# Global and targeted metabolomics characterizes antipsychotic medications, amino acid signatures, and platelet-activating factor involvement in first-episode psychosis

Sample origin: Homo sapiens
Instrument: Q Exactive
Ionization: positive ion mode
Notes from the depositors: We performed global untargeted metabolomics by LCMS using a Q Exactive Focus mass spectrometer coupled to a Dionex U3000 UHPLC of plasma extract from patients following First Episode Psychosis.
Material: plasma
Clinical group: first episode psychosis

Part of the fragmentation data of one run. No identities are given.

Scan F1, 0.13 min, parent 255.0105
mass/charge & Int. \\
55.935 & 4 \\
56.965 & 100 \\
73.992 & 7 \\
81.986 & 4 \\
85.095 & 4 \\
95.956 & 3 \\
194.167 & 4 \\
200.164 & 4 \\
231.995 & 32 \\
250.005 & 35 \\

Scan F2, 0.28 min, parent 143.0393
mass/charge & Int. \\
55.935 & 100 \\
56.942 & 39 \\
56.965 & 59 \\
72.937 & 91 \\
84.960 & 54 \\
90.948 & 37 \\
97.008 & 29 \\
113.964 & 32 \\
120.023 & 22 \\
131.974 & 20 \\

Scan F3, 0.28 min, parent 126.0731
mass/charge & Int. \\
56.965 & 100 \\
71.952 & 11 \\
84.960 & 60 \\
93.037 & 6 \\
102.970 & 21 \\
120.981 & 12 \\

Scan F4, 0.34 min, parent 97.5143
mass/charge & Int. \\
55.935 & 100 \\
56.943 & 7 \\
56.965 & 88 \\
64.081 & 5 \\
72.937 & 63 \\
90.947 & 35 \\

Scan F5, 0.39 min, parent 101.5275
mass/charge & Int. \\
56.965 & 100 \\
97.008 & 31 \\

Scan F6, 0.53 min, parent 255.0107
mass/charge & Int. \\
51.023 & 6 \\
55.935 & 5 \\
56.965 & 100 \\
57.070 & 3 \\
73.992 & 8 \\
116.847 & 3 \\
231.995 & 29 \\
250.006 & 32 \\

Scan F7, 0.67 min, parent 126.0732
mass/charge & Int. \\
56.965 & 100 \\
71.952 & 9 \\
84.960 & 65 \\
93.037 & 8 \\
102.970 & 25 \\
120.981 & 11 \\

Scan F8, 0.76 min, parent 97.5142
mass/charge & Int. \\
55.935 & 100 \\
56.943 & 5 \\
56.965 & 94 \\
72.937 & 59 \\
79.027 & 5 \\
90.948 & 28 \\

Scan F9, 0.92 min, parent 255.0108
mass/charge & Int. \\
55.935 & 5 \\
56.965 & 100 \\
57.976 & 3 \\
63.909 & 3 \\
73.991 & 7 \\
231.994 & 30 \\
250.006 & 25 \\

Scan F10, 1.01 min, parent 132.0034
mass/charge & Int. \\
55.935 & 100 \\
71.929 & 21 \\
72.937 & 34 \\
90.948 & 85 \\
97.008 & 93 \\
99.003 & 36 \\
108.958 & 69 \\
113.964 & 18 \\
122.019 & 49 \\
125.961 & 20 \\

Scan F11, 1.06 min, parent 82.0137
mass/charge & Int. \\
56.965 & 100 \\
58.998 & 26 \\
71.029 & 14 \\
77.008 & 15 \\

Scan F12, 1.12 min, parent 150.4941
mass/charge & Int. \\
56.965 & 5 \\
82.014 & 4 \\
86.993 & 30 \\
100.024 & 51 \\
105.003 & 69 \\
110.009 & 4 \\
118.035 & 21 \\
123.014 & 15 \\
128.019 & 100 \\
146.030 & 21 \\

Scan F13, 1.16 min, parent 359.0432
mass/charge & Int. \\
62.982 & 21 \\
96.922 & 25 \\
132.003 & 10 \\
199.991 & 8 \\
204.026 & 7 \\
232.896 & 4 \\
255.032 & 3 \\
269.048 & 19 \\
301.037 & 4 \\
359.043 & 100 \\

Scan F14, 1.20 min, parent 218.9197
mass/charge & Int. \\
67.011 & 3 \\
73.007 & 4 \\
82.945 & 100 \\
90.977 & 21 \\
91.922 & 5 \\
98.948 & 4 \\
105.928 & 4 \\
126.945 & 3 \\
159.049 & 4 \\

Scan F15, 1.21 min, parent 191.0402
mass/charge & Int. \\
62.982 & 11 \\
122.924 & 6 \\
173.029 & 11 \\
191.040 & 100 \\

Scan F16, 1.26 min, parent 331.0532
mass/charge & Int. \\
53.611 & 2 \\
56.965 & 20 \\
179.387 & 2 \\
200.461 & 2 \\
305.065 & 3 \\
331.054 & 100 \\

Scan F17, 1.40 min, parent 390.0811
mass/charge & Int. \\
56.965 & 100 \\
225.054 & 3 \\
243.066 & 8 \\
287.055 & 10 \\
331.010 & 3 \\
331.045 & 54 \\
332.049 & 7 \\

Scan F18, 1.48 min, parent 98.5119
mass/charge & Int. \\
55.935 & 26 \\
56.965 & 100 \\
72.937 & 11 \\

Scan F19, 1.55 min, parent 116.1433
mass/charge & Int. \\
53.003 & 4 \\
56.965 & 8 \\
57.070 & 3 \\
70.065 & 100 \\
71.069 & 4 \\
74.931 & 7 \\
116.143 & 15 \\

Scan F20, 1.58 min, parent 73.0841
mass/charge & Int. \\
53.039 & 3 \\
55.055 & 100 \\
56.050 & 21 \\
56.058 & 8 \\
57.058 & 28 \\

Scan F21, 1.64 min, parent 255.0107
mass/charge & Int. \\
51.023 & 7 \\
55.055 & 4 \\
56.965 & 100 \\
73.991 & 6 \\
231.995 & 18 \\
250.005 & 27 \\

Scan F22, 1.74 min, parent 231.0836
mass/charge & Int. \\
56.965 & 100 \\
66.905 & 5 \\
70.065 & 13 \\
231.083 & 47 \\

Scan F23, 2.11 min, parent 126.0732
mass/charge & Int. \\
56.965 & 100 \\
71.952 & 10 \\
84.960 & 68 \\
93.037 & 14 \\
102.970 & 23 \\
120.981 & 14 \\

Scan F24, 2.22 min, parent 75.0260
mass/charge & Int. \\
56.812 & 19 \\
56.965 & 100 \\
63.119 & 25 \\
75.026 & 21 \\

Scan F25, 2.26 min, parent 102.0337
mass/charge & Int. \\
55.055 & 4 \\
56.050 & 4 \\
56.965 & 100 \\
57.034 & 3 \\
57.070 & 3 \\
58.065 & 4 \\
84.960 & 3 \\
85.029 & 11 \\
97.008 & 52 \\

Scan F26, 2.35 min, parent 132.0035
mass/charge & Int. \\
55.935 & 19 \\
69.070 & 3 \\
71.929 & 4 \\
72.937 & 15 \\
86.096 & 100 \\
90.948 & 11 \\
97.008 & 23 \\
99.003 & 8 \\
113.964 & 4 \\
122.019 & 16 \\

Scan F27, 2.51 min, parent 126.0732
mass/charge & Int. \\
56.965 & 100 \\
71.952 & 11 \\
84.960 & 60 \\
93.037 & 10 \\
102.970 & 21 \\
120.981 & 12 \\

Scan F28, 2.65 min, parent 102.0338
mass/charge & Int. \\
55.055 & 3 \\
56.965 & 100 \\
58.065 & 8 \\
85.028 & 3 \\
97.008 & 37 \\

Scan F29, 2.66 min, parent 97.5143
mass/charge & Int. \\
55.935 & 87 \\
56.965 & 100 \\
66.088 & 4 \\
72.937 & 59 \\
90.948 & 38 \\

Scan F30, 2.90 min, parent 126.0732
mass/charge & Int. \\
56.965 & 100 \\
71.952 & 10 \\
84.960 & 65 \\
93.037 & 14 \\
102.970 & 22 \\
120.981 & 14 \\

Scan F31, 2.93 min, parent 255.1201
mass/charge & Int. \\
51.023 & 3 \\
55.935 & 4 \\
56.965 & 100 \\
73.991 & 4 \\
95.049 & 4 \\
163.087 & 3 \\
231.995 & 18 \\
250.006 & 30 \\
255.121 & 12 \\

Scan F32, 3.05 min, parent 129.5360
mass/charge & Int. \\
53.003 & 8 \\
55.055 & 4 \\
55.935 & 41 \\
56.965 & 35 \\
60.958 & 21 \\
78.997 & 8 \\
88.076 & 16 \\
90.929 & 4 \\
97.008 & 100 \\
120.024 & 5 \\

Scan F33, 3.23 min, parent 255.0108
mass/charge & Int. \\
51.023 & 8 \\
56.965 & 100 \\
57.070 & 4 \\
73.991 & 6 \\
74.975 & 7 \\
92.002 & 4 \\
95.049 & 5 \\
231.995 & 39 \\
250.006 & 39 \\
255.011 & 5 \\

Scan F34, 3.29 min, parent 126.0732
mass/charge & Int. \\
56.965 & 100 \\
71.952 & 9 \\
84.960 & 63 \\
93.037 & 18 \\
102.970 & 25 \\
120.981 & 12 \\

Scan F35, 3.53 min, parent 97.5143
mass/charge & Int. \\
53.028 & 4 \\
55.935 & 85 \\
56.942 & 6 \\
56.965 & 100 \\
58.067 & 3 \\
70.064 & 4 \\
72.937 & 58 \\
90.948 & 25 \\

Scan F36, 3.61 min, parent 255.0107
mass/charge & Int. \\
50.015 & 4 \\
51.023 & 5 \\
56.965 & 100 \\
73.991 & 4 \\
231.993 & 31 \\
250.005 & 42 \\
255.010 & 5 \\

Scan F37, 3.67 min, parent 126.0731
mass/charge & Int. \\
56.965 & 100 \\
71.952 & 10 \\
84.960 & 67 \\
93.037 & 18 \\
102.970 & 25 \\
120.981 & 11 \\

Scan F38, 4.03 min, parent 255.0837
mass/charge & Int. \\
51.023 & 8 \\
55.054 & 5 \\
56.965 & 100 \\
73.991 & 5 \\
95.049 & 8 \\
160.015 & 4 \\
197.079 & 5 \\
231.995 & 23 \\
250.005 & 33 \\
255.084 & 22 \\

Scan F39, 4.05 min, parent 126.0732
mass/charge & Int. \\
56.965 & 100 \\
71.952 & 10 \\
84.960 & 65 \\
93.037 & 17 \\
102.970 & 19 \\
120.981 & 13 \\

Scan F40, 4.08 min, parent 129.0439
mass/charge & Int. \\
55.055 & 15 \\
55.935 & 38 \\
56.050 & 4 \\
56.965 & 15 \\
60.958 & 14 \\
83.049 & 5 \\
88.953 & 6 \\
97.008 & 100 \\
106.963 & 5 \\
120.023 & 6 \\

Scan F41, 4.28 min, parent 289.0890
mass/charge & Int. \\
51.862 & 5 \\
62.436 & 5 \\
70.010 & 6 \\
90.977 & 10 \\
200.410 & 6 \\
289.089 & 100 \\

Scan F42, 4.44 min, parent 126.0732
mass/charge & Int. \\
56.965 & 100 \\
71.952 & 10 \\
75.026 & 3 \\
84.960 & 65 \\
93.037 & 20 \\
102.970 & 20 \\
120.981 & 10 \\

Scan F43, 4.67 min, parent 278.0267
mass/charge & Int. \\
51.023 & 4 \\
56.965 & 100 \\
73.991 & 4 \\
231.995 & 40 \\
236.071 & 14 \\
237.074 & 4 \\
250.006 & 40 \\
251.009 & 4 \\
255.010 & 10 \\
273.022 & 5 \\

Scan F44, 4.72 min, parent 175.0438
mass/charge & Int. \\
54.990 & 4 \\
55.935 & 25 \\
56.965 & 100 \\
57.070 & 6 \\
58.066 & 5 \\
97.008 & 34 \\
105.033 & 6 \\
125.003 & 11 \\
167.958 & 6 \\

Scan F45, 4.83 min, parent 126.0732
mass/charge & Int. \\
53.039 & 4 \\
56.965 & 100 \\
71.952 & 10 \\
79.021 & 3 \\
80.049 & 10 \\
84.960 & 64 \\
93.037 & 29 \\
102.970 & 21 \\
120.981 & 10 \\

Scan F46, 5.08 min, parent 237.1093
mass/charge & Int. \\
55.935 & 9 \\
56.965 & 100 \\
70.012 & 6 \\
73.991 & 8 \\
99.997 & 6 \\
142.176 & 6 \\
231.994 & 38 \\
237.109 & 37 \\

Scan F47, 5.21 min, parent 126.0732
mass/charge & Int. \\
56.965 & 100 \\
71.952 & 10 \\
75.026 & 5 \\
79.021 & 3 \\
84.960 & 55 \\
93.037 & 32 \\
102.970 & 19 \\
120.981 & 7 \\

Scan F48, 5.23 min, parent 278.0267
mass/charge & Int. \\
56.965 & 100 \\
91.923 & 8 \\
92.973 & 3 \\
98.954 & 3 \\
125.910 & 3 \\
224.741 & 4 \\
231.996 & 30 \\
236.071 & 6 \\
250.006 & 27 \\

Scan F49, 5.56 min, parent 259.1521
mass/charge & Int. \\
50.960 & 6 \\
56.965 & 17 \\
118.976 & 8 \\
203.981 & 8 \\
218.151 & 11 \\
259.152 & 100 \\

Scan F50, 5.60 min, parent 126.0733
mass/charge & Int. \\
56.965 & 100 \\
71.952 & 12 \\
75.026 & 7 \\
79.021 & 4 \\
84.960 & 71 \\
93.037 & 39 \\
102.970 & 23 \\
120.981 & 9 \\

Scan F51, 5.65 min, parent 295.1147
mass/charge & Int. \\
55.935 & 4 \\
56.965 & 8 \\
91.922 & 3 \\
130.159 & 17 \\
162.962 & 2 \\
207.099 & 3 \\
295.116 & 100 \\

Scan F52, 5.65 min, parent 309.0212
mass/charge & Int. \\
56.965 & 100 \\
82.917 & 7 \\
99.997 & 6 \\
181.017 & 16 \\
184.003 & 13 \\
199.028 & 72 \\
217.039 & 8 \\
262.991 & 50 \\
281.001 & 46 \\
286.005 & 11 \\

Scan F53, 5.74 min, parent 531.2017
mass/charge & Int. \\
86.921 & 6 \\
89.965 & 7 \\
91.924 & 24 \\
103.039 & 11 \\
265.930 & 7 \\
430.164 & 8 \\
488.025 & 7 \\
531.204 & 100 \\

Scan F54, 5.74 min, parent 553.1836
mass/charge & Int. \\
58.035 & 5 \\
62.982 & 14 \\
69.017 & 6 \\
89.926 & 6 \\
118.971 & 6 \\
130.130 & 6 \\
343.261 & 7 \\
413.404 & 8 \\
553.187 & 100 \\

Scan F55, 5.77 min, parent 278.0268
mass/charge & Int. \\
56.965 & 100 \\
122.057 & 4 \\
139.926 & 4 \\
154.173 & 4 \\
156.908 & 4 \\
231.995 & 40 \\
236.071 & 8 \\
250.006 & 44 \\
255.011 & 7 \\

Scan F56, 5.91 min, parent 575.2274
mass/charge & Int. \\
61.974 & 2 \\
62.982 & 12 \\
63.914 & 3 \\
77.969 & 2 \\
91.924 & 10 \\
103.039 & 12 \\
118.971 & 4 \\
338.976 & 2 \\
433.727 & 2 \\
575.228 & 100 \\

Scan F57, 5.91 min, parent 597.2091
mass/charge & Int. \\
61.974 & 6 \\
62.982 & 31 \\
75.075 & 6 \\
77.969 & 10 \\
91.921 & 11 \\
91.926 & 8 \\
103.984 & 6 \\
118.972 & 35 \\
162.998 & 9 \\
597.209 & 100 \\

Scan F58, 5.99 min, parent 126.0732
mass/charge & Int. \\
56.965 & 100 \\
71.952 & 11 \\
75.026 & 6 \\
79.021 & 6 \\
84.960 & 71 \\
93.037 & 52 \\
102.970 & 24 \\
120.981 & 9 \\
126.074 & 4 \\

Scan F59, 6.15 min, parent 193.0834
mass/charge & Int. \\
50.016 & 52 \\
51.023 & 87 \\
55.018 & 51 \\
56.965 & 100 \\
67.054 & 90 \\
70.065 & 49 \\
81.070 & 47 \\
91.054 & 43 \\
107.049 & 58 \\
193.083 & 99 \\

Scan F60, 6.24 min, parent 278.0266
mass/charge & Int. \\
56.965 & 100 \\
231.995 & 31 \\
250.006 & 25 \\

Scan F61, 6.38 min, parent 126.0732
mass/charge & Int. \\
56.965 & 100 \\
71.952 & 8 \\
75.026 & 10 \\
79.021 & 6 \\
84.960 & 71 \\
93.037 & 58 \\
102.970 & 23 \\
120.981 & 7 \\
126.073 & 7 \\

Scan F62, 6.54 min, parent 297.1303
mass/charge & Int. \\
56.965 & 21 \\
84.960 & 9 \\
103.063 & 4 \\
123.041 & 10 \\
183.062 & 8 \\
297.131 & 100 \\

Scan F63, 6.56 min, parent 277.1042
mass/charge & Int. \\
56.965 & 100 \\
91.922 & 4 \\
192.892 & 4 \\
231.996 & 40 \\
236.071 & 26 \\
250.006 & 36 \\
277.105 & 22 \\

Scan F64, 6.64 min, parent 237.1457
mass/charge & Int. \\
56.965 & 100 \\
73.991 & 8 \\
96.000 & 5 \\
105.867 & 5 \\
231.995 & 31 \\
237.145 & 11 \\

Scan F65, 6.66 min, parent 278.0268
mass/charge & Int. \\
56.965 & 100 \\
73.991 & 5 \\
149.023 & 3 \\
191.023 & 3 \\
231.994 & 29 \\
236.072 & 4 \\
250.005 & 31 \\
255.011 & 4 \\

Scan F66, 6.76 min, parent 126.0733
mass/charge & Int. \\
56.965 & 100 \\
71.952 & 12 \\
75.026 & 11 \\
79.021 & 5 \\
84.960 & 80 \\
93.037 & 75 \\
102.970 & 18 \\
120.981 & 7 \\

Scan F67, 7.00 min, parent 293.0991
mass/charge & Int. \\
55.935 & 98 \\
56.965 & 97 \\
59.035 & 56 \\
74.060 & 50 \\
139.168 & 52 \\
160.061 & 80 \\
205.083 & 73 \\
274.859 & 59 \\
293.103 & 100 \\

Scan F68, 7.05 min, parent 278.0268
mass/charge & Int. \\
56.965 & 100 \\
73.991 & 4 \\
74.975 & 5 \\
92.986 & 4 \\
231.995 & 43 \\
236.071 & 12 \\
250.006 & 45 \\
255.011 & 11 \\
273.022 & 7 \\

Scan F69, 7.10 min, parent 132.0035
mass/charge & Int. \\
55.935 & 43 \\
56.965 & 19 \\
72.937 & 45 \\
86.096 & 13 \\
90.948 & 29 \\
91.923 & 10 \\
97.008 & 100 \\
99.003 & 35 \\
103.964 & 10 \\
122.019 & 70 \\

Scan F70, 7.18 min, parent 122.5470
mass/charge & Int. \\
56.965 & 100 \\
79.018 & 10 \\
88.023 & 14 \\

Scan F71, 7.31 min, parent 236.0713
mass/charge & Int. \\
56.965 & 100 \\
57.038 & 6 \\
91.922 & 8 \\
151.975 & 6 \\
231.995 & 30 \\

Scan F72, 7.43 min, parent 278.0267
mass/charge & Int. \\
56.965 & 100 \\
73.991 & 4 \\
74.975 & 5 \\
213.985 & 3 \\
231.995 & 49 \\
232.998 & 3 \\
236.072 & 12 \\
250.006 & 46 \\
255.011 & 9 \\
273.022 & 6 \\

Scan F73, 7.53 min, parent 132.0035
mass/charge & Int. \\
55.935 & 49 \\
56.965 & 10 \\
72.937 & 38 \\
72.998 & 8 \\
86.096 & 13 \\
90.948 & 17 \\
97.008 & 100 \\
99.003 & 17 \\
122.019 & 65 \\
124.988 & 7 \\

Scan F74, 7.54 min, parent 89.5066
mass/charge & Int. \\
55.935 & 74 \\
56.965 & 100 \\
72.933 & 8 \\
72.937 & 46 \\

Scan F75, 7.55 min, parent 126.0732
mass/charge & Int. \\
56.965 & 100 \\
71.952 & 9 \\
84.960 & 56 \\
93.037 & 8 \\
102.970 & 22 \\
120.981 & 13 \\

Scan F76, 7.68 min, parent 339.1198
mass/charge & Int. \\
56.965 & 26 \\
84.960 & 11 \\
339.119 & 100 \\

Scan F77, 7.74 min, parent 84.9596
mass/charge & Int. \\
54.537 & 5 \\
56.965 & 100 \\
69.659 & 6 \\
71.952 & 10 \\
74.856 & 6 \\
76.234 & 7 \\
81.682 & 6 \\
84.960 & 11 \\

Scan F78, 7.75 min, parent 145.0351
mass/charge & Int. \\
56.965 & 46 \\
62.929 & 90 \\
84.960 & 18 \\
85.939 & 6 \\
88.076 & 8 \\
91.923 & 7 \\
97.008 & 100 \\
102.970 & 6 \\
121.966 & 30 \\
122.019 & 70 \\

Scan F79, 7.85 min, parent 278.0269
mass/charge & Int. \\
56.965 & 100 \\
73.991 & 5 \\
149.024 & 4 \\
211.007 & 4 \\
231.995 & 41 \\
232.994 & 3 \\
236.071 & 7 \\
250.006 & 39 \\
255.011 & 6 \\

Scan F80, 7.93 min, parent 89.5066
mass/charge & Int. \\
50.868 & 6 \\
55.935 & 68 \\
56.965 & 100 \\
72.937 & 53 \\
80.689 & 7 \\

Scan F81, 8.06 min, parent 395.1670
mass/charge & Int. \\
56.965 & 14 \\
121.088 & 3 \\
123.042 & 6 \\
125.021 & 4 \\
281.100 & 29 \\
395.163 & 100 \\

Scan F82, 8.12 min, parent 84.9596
mass/charge & Int. \\
56.965 & 100 \\
61.052 & 4 \\
71.952 & 7 \\
84.960 & 18 \\

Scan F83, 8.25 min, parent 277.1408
mass/charge & Int. \\
51.023 & 3 \\
56.965 & 100 \\
73.991 & 5 \\
231.995 & 39 \\
236.071 & 20 \\
250.006 & 37 \\
255.011 & 5 \\
277.141 & 32 \\

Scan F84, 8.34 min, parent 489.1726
mass/charge & Int. \\
56.965 & 100 \\
172.943 & 7 \\
190.953 & 11 \\
195.959 & 4 \\
213.969 & 5 \\
425.131 & 5 \\
443.141 & 20 \\
484.168 & 5 \\

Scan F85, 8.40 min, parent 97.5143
mass/charge & Int. \\
55.935 & 24 \\
56.965 & 100 \\
72.937 & 15 \\
90.948 & 4 \\

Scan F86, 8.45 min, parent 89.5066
mass/charge & Int. \\
55.935 & 91 \\
56.965 & 100 \\
57.935 & 9 \\
72.937 & 58 \\

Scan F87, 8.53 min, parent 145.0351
mass/charge & Int. \\
55.054 & 5 \\
56.965 & 27 \\
62.929 & 100 \\
84.960 & 16 \\
88.076 & 11 \\
97.008 & 64 \\
99.003 & 5 \\
102.970 & 4 \\
121.966 & 38 \\
122.019 & 48 \\

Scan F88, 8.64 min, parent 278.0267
mass/charge & Int. \\
56.965 & 100 \\
73.991 & 4 \\
74.975 & 5 \\
231.995 & 45 \\
236.071 & 11 \\
237.075 & 3 \\
250.006 & 49 \\
251.008 & 4 \\
255.011 & 10 \\
273.022 & 7 \\

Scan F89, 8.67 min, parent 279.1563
mass/charge & Int. \\
56.965 & 100 \\
57.070 & 5 \\
63.011 & 6 \\
91.067 & 6 \\
203.105 & 6 \\
221.115 & 13 \\
231.995 & 14 \\
250.006 & 32 \\
251.009 & 7 \\
279.157 & 99 \\

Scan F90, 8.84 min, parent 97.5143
mass/charge & Int. \\
55.935 & 19 \\
56.965 & 100 \\
72.937 & 12 \\
90.948 & 4 \\

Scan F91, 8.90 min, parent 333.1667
mass/charge & Int. \\
56.965 & 12 \\
77.001 & 8 \\
91.925 & 8 \\
333.166 & 100 \\

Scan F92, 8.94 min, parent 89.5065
mass/charge & Int. \\
55.935 & 89 \\
56.965 & 100 \\
57.935 & 5 \\
72.937 & 57 \\

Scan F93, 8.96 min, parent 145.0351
mass/charge & Int. \\
56.965 & 26 \\
57.070 & 4 \\
58.066 & 4 \\
62.929 & 100 \\
78.997 & 4 \\
84.960 & 15 \\
88.076 & 5 \\
97.008 & 54 \\
121.966 & 27 \\
122.019 & 42 \\

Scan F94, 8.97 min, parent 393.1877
mass/charge & Int. \\
91.925 & 4 \\
94.903 & 3 \\
112.016 & 3 \\
142.902 & 3 \\
190.974 & 4 \\
193.084 & 14 \\
209.078 & 5 \\
363.221 & 4 \\
393.187 & 100 \\

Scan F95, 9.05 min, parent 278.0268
mass/charge & Int. \\
56.965 & 100 \\
96.015 & 3 \\
213.985 & 3 \\
231.995 & 34 \\
236.071 & 4 \\
250.004 & 30 \\
255.011 & 4 \\

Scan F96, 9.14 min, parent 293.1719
mass/charge & Int. \\
55.935 & 21 \\
56.965 & 21 \\
73.945 & 4 \\
106.053 & 3 \\
115.144 & 4 \\
127.831 & 5 \\
205.157 & 8 \\
247.968 & 5 \\
270.982 & 6 \\
293.172 & 100 \\

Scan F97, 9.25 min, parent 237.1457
mass/charge & Int. \\
55.055 & 5 \\
55.935 & 6 \\
56.965 & 100 \\
73.992 & 8 \\
93.991 & 4 \\
175.084 & 5 \\
231.995 & 30 \\
237.146 & 29 \\

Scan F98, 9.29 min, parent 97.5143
mass/charge & Int. \\
55.935 & 20 \\
56.965 & 100 \\
72.937 & 13 \\
90.948 & 3 \\
91.922 & 3 \\

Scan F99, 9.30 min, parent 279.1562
mass/charge & Int. \\
56.965 & 100 \\
57.070 & 3 \\
70.923 & 4 \\
80.108 & 3 \\
88.061 & 4 \\
100.976 & 4 \\
133.082 & 5 \\
231.995 & 19 \\
250.006 & 22 \\
279.157 & 40 \\

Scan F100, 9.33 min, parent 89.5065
mass/charge & Int. \\
53.939 & 5 \\
55.935 & 100 \\
56.965 & 79 \\
72.937 & 65 \\

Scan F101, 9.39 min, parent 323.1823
mass/charge & Int. \\
50.066 & 4 \\
56.965 & 9 \\
85.109 & 5 \\
91.925 & 7 \\
127.103 & 5 \\
214.895 & 5 \\
278.740 & 6 \\
280.058 & 5 \\
323.182 & 100 \\

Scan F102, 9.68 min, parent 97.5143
mass/charge & Int. \\
55.935 & 21 \\
56.965 & 100 \\
72.937 & 14 \\

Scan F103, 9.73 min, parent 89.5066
mass/charge & Int. \\
55.935 & 100 \\
56.965 & 90 \\
57.935 & 22 \\
70.082 & 6 \\
72.937 & 64 \\

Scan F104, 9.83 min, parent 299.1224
mass/charge & Int. \\
55.992 & 5 \\
56.965 & 24 \\
57.070 & 4 \\
84.960 & 6 \\
255.132 & 11 \\
299.122 & 100 \\

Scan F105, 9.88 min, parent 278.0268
mass/charge & Int. \\
56.965 & 100 \\
73.991 & 5 \\
231.995 & 33 \\
236.071 & 4 \\
250.005 & 39 \\
255.011 & 6 \\

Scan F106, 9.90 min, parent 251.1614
mass/charge & Int. \\
51.023 & 14 \\
56.965 & 27 \\
251.162 & 100 \\

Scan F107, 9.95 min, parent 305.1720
mass/charge & Int. \\
56.965 & 13 \\
68.997 & 1 \\
164.001 & 2 \\
298.994 & 1 \\
305.172 & 100 \\

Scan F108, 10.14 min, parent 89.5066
mass/charge & Int. \\
55.935 & 100 \\
56.965 & 83 \\
58.913 & 5 \\
72.937 & 58 \\

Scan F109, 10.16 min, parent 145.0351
mass/charge & Int. \\
53.003 & 5 \\
56.965 & 18 \\
60.045 & 3 \\
62.929 & 100 \\
84.960 & 10 \\
88.076 & 12 \\
97.008 & 36 \\
99.081 & 4 \\
121.966 & 35 \\
122.019 & 28 \\

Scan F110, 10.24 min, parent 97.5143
mass/charge & Int. \\
55.935 & 20 \\
56.965 & 100 \\
72.937 & 15 \\
90.947 & 4 \\
91.924 & 4 \\

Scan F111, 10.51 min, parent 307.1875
mass/charge & Int. \\
56.965 & 14 \\
66.937 & 3 \\
87.907 & 4 \\
91.923 & 3 \\
307.188 & 100 \\

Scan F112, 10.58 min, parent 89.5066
mass/charge & Int. \\
54.397 & 6 \\
55.935 & 100 \\
56.965 & 96 \\
61.231 & 5 \\
66.821 & 5 \\
72.481 & 5 \\
72.937 & 81 \\

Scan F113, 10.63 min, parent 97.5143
mass/charge & Int. \\
55.935 & 19 \\
56.965 & 100 \\
72.937 & 17 \\
90.948 & 5 \\

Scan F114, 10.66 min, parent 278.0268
mass/charge & Int. \\
56.965 & 100 \\
73.991 & 4 \\
231.995 & 47 \\
236.074 & 11 \\
250.006 & 40 \\
255.011 & 14 \\
273.020 & 4 \\

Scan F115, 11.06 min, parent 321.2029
mass/charge & Int. \\
55.055 & 7 \\
56.965 & 16 \\
75.100 & 7 \\
199.138 & 7 \\
224.065 & 7 \\
304.834 & 7 \\
321.203 & 100 \\

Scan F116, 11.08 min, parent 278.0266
mass/charge & Int. \\
56.965 & 100 \\
73.991 & 5 \\
231.996 & 30 \\
232.999 & 4 \\
236.071 & 4 \\
250.006 & 42 \\
255.009 & 4 \\

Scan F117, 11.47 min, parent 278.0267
mass/charge & Int. \\
56.965 & 100 \\
73.991 & 5 \\
231.995 & 27 \\
236.071 & 5 \\
250.006 & 31 \\
255.010 & 4 \\

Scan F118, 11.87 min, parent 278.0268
mass/charge & Int. \\
51.023 & 3 \\
56.965 & 100 \\
57.070 & 4 \\
91.923 & 7 \\
209.032 & 3 \\
231.995 & 36 \\
236.072 & 4 \\
250.006 & 35 \\
255.011 & 4 \\
